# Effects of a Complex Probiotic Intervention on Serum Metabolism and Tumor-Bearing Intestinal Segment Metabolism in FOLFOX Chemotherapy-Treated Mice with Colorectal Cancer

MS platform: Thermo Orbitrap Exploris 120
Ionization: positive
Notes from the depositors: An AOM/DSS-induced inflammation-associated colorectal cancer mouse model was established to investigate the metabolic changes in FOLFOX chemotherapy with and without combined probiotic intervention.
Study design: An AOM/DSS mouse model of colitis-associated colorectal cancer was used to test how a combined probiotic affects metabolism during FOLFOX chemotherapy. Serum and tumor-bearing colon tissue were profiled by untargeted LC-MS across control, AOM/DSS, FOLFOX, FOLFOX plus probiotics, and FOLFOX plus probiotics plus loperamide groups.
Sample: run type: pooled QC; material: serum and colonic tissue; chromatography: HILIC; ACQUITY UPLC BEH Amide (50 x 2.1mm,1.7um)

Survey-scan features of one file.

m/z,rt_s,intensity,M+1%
74.097,2,1.7e7,-
74.097,11,1.4e7,-
134.060,15,8.5e6,-
684.203,15,5.4e6,-
702.214,15,7.3e8,66
628.195,15,7.2e8,59
776.232,15,5.2e8,73
850.251,15,2.7e8,81
924.270,15,1.2e8,91
355.070,15,4.3e7,24
999.290,15,4.2e7,82
998.289,15,3.9e7,-
86.249,15,2.5e7,-
612.163,15,2.5e7,-
78.135,15,2.3e7,-
686.181,15,1.8e7,63
86.360,15,1.7e7,-
536.165,15,1.6e7,-
613.164,15,1.6e7,52
1072.308,15,1.4e7,105
610.184,15,1.3e7,-
94.473,15,1.3e7,-
663.454,15,1.2e7,47
593.158,15,1.1e7,-
86.471,15,1.1e7,-
70.022,15,1.1e7,-
429.089,15,1.0e7,34
656.226,15,1.0e7,-
736.543,15,1.0e7,-
680.480,15,9.3e6,55
730.244,15,8.7e6,-
657.227,15,7.7e6,54
582.207,15,7.7e6,57
731.245,15,6.9e6,70
667.177,15,6.8e6,46
594.159,15,6.7e6,-
308.026,15,6.1e6,-
359.028,15,5.6e6,-
804.263,15,5.5e6,66
633.151,15,5.1e6,64
78.357,15,5.1e6,-
102.697,15,5.0e6,-
741.195,15,4.9e6,-
300.061,15,4.8e6,-
86.582,15,4.7e6,-
559.132,15,4.4e6,-
102.808,15,3.9e6,-
505.086,15,3.8e6,-
707.169,15,3.7e6,-
70.133,15,3.7e6,-
503.107,15,3.6e6,-
554.176,16,3.5e8,50
338.342,16,2.7e8,-
371.101,16,2.4e8,30
429.373,16,5.7e7,-
445.120,16,5.6e7,41
463.131,16,4.9e7,43
369.352,16,4.3e7,32
223.064,16,4.2e7,-
297.082,16,3.1e7,-
430.378,16,2.9e7,37
299.062,16,2.5e7,-
636.556,16,2.4e7,43
519.139,16,2.3e7,43
538.147,16,2.2e7,-
248.059,16,2.1e7,-
480.157,16,2.0e7,-
446.399,16,1.8e7,-
634.541,16,1.7e7,-
658.541,16,1.7e7,-
539.146,16,1.4e7,-
896.770,16,1.3e7,56
682.540,16,1.3e7,37
445.368,16,1.2e7,29
660.556,16,1.2e7,-
920.769,16,1.2e7,56
684.556,16,1.2e7,-
898.784,16,1.1e7,57
638.572,16,1.1e7,-
167.055,16,7.6e6,-
872.770,16,7.5e6,69
946.786,16,7.0e6,51
944.770,16,6.6e6,70
922.783,16,6.5e6,55
298.082,16,6.0e6,-
225.061,16,5.6e6,-
225.043,16,5.5e6,-
894.755,16,5.3e6,51
714.619,16,5.2e6,-
322.078,16,5.0e6,-
389.112,16,4.8e6,-
649.124,16,4.6e6,47
281.052,16,4.5e6,-
655.315,16,4.4e6,-
968.771,16,4.2e6,70
224.064,16,4.1e6,-
870.755,16,4.0e6,63
918.755,16,3.8e6,68
241.074,16,3.7e6,-
299.079,16,3.5e6,-
